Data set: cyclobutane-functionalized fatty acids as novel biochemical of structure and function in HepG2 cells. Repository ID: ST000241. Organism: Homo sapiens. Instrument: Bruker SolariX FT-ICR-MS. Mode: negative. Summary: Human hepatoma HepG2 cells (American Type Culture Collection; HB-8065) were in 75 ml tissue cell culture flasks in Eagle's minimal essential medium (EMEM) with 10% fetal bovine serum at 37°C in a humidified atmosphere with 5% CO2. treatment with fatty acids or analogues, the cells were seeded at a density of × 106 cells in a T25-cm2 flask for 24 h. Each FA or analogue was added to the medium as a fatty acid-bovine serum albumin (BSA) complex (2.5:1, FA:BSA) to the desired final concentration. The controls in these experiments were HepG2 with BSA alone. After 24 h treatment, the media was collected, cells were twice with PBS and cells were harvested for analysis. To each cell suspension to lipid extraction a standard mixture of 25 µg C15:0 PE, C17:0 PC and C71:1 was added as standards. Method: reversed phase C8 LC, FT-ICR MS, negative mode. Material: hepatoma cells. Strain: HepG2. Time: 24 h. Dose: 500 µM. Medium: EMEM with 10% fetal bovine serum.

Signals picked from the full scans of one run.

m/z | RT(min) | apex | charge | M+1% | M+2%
671.067 | 30.75 | 1.2e5 | - | - | -
829.559 | 30.79 | 6.4e4 | - | - | -
719.526 | 30.82 | 9.8e4 | - | - | -
826.538 | 30.94 | 1.0e5 | - | - | -
459.196 | 31.06 | 1.0e5 | - | - | -
852.552 | 31.20 | 8.9e4 | - | - | -
826.538 | 31.23 | 1.1e5 | - | - | -
807.574 | 31.30 | 1.2e5 | - | - | -
829.558 | 31.60 | 9.9e4 | - | - | -
827.083 | 31.69 | 1.2e5 | - | - | -
751.514 | 31.73 | 1.0e5 | - | - | -
819.528 | 31.75 | 9.4e4 | - | - | -
804.545 | 31.82 | 8.2e4 | - | - | -
826.538 | 31.84 | 8.4e4 | - | - | -
807.575 | 31.91 | 1.0e5 | - | - | -
829.557 | 32.03 | 9.0e4 | - | - | -
671.067 | 32.14 | 1.0e5 | - | - | -
804.545 | 32.15 | 9.1e4 | - | - | -
826.538 | 32.20 | 1.0e5 | - | - | -
649.224 | 32.26 | 8.7e4 | - | - | -
827.083 | 32.27 | 1.2e5 | - | - | -
829.557 | 32.36 | 8.5e4 | - | - | -
258.858 | 32.57 | 7.7e4 | - | - | -
649.130 | 32.57 | 7.5e4 | - | - | -
844.509 | 32.63 | 1.1e5 | - | - | -
671.067 | 32.64 | 1.1e5 | - | - | -
819.528 | 32.64 | 8.1e4 | - | - | -
829.557 | 32.87 | 1.1e5 | - | - | -
776.544 | 32.88 | 8.2e4 | - | - | -
459.197 | 32.91 | 8.3e4 | - | - | -
258.858 | 32.91 | 6.1e4 | - | - | -
827.082 | 32.99 | 1.1e5 | - | - | -
807.574 | 33.02 | 1.1e5 | - | - | -
794.519 | 33.12 | 9.1e4 | - | - | -
459.196 | 33.15 | 8.8e4 | - | - | -
718.523 | 33.20 | 9.2e4 | - | - | -
981.097 | 33.33 | 9.1e4 | - | - | -
671.067 | 33.35 | 1.0e5 | - | - | -
826.539 | 33.65 | 8.6e4 | - | - | -
718.523 | 33.72 | 1.1e5 | - | - | -
827.081 | 33.73 | 1.2e5 | - | - | -
807.573 | 33.75 | 9.8e4 | - | - | -
459.196 | 33.76 | 9.2e4 | - | - | -
829.557 | 33.81 | 1.1e5 | - | - | -
807.574 | 33.84 | 1.0e5 | - | - | -
804.546 | 33.87 | 9.6e4 | - | - | -
844.509 | 33.94 | 9.3e4 | - | - | -
829.557 | 34.00 | 1.1e5 | - | - | -
819.529 | 34.00 | 1.1e5 | - | - | -
776.544 | 34.05 | 9.2e4 | - | - | -
794.518 | 34.11 | 9.3e4 | - | - | -
258.858 | 34.14 | 6.8e4 | - | - | -
459.196 | 34.24 | 9.6e4 | - | - | -
258.858 | 34.39 | 6.3e4 | - | - | -
459.196 | 34.44 | 6.7e4 | - | - | -
819.529 | 34.48 | 1.1e5 | - | - | -
829.557 | 34.53 | 1.2e5 | - | - | -
794.519 | 34.56 | 1.0e5 | - | - | -
258.858 | 34.56 | 6.3e4 | - | - | -
844.510 | 34.63 | 8.1e4 | - | - | -
718.523 | 34.66 | 8.2e4 | - | - | -
671.067 | 34.71 | 1.2e5 | - | - | -
459.196 | 34.81 | 9.8e4 | - | - | -
258.858 | 34.84 | 6.9e4 | - | - | -
804.545 | 34.88 | 8.9e4 | - | - | -
827.083 | 35.00 | 8.7e4 | - | - | -
718.522 | 35.09 | 8.0e4 | - | - | -
794.518 | 35.12 | 8.8e4 | - | - | -
807.573 | 35.30 | 9.7e4 | - | - | -
981.096 | 35.35 | 8.9e4 | - | - | -
844.510 | 35.39 | 9.1e4 | - | - | -
852.551 | 35.41 | 7.7e4 | - | - | -
827.083 | 35.56 | 1.1e5 | - | - | -
794.518 | 35.59 | 8.9e4 | - | - | -
671.068 | 35.60 | 1.1e5 | - | - | -
804.546 | 35.62 | 1.2e5 | - | - | -
807.575 | 35.93 | 1.0e5 | - | - | -
649.636 | 36.08 | 8.0e4 | - | - | -
804.545 | 36.20 | 1.2e5 | - | - | -
459.196 | 36.50 | 9.2e4 | - | - | -
844.509 | 36.51 | 1.2e5 | - | - | -
870.523 | 36.51 | 7.5e4 | - | - | -
718.521 | 36.63 | 7.3e4 | - | - | -
804.545 | 36.84 | 1.0e5 | - | - | -
844.509 | 36.95 | 1.2e5 | - | - | -
776.544 | 37.09 | 9.1e4 | - | - | -
981.098 | 37.11 | 1.2e5 | - | - | -
804.545 | 37.18 | 8.3e4 | - | - | -
718.523 | 37.29 | 7.6e4 | - | - | -
258.858 | 37.35 | 6.1e4 | - | - | -
671.067 | 37.36 | 1.3e5 | - | - | -
819.529 | 37.54 | 8.4e4 | - | - | -
827.082 | 37.57 | 1.2e5 | 1 | 81 | -
459.196 | 37.65 | 7.5e4 | - | - | -
807.573 | 37.66 | 9.4e4 | - | - | -
804.546 | 37.68 | 1.1e5 | - | - | -
258.858 | 37.77 | 6.3e4 | - | - | -
804.545 | 38.13 | 9.3e4 | - | - | -
807.574 | 38.23 | 9.5e4 | - | - | -
649.892 | 38.26 | 6.3e4 | - | - | -
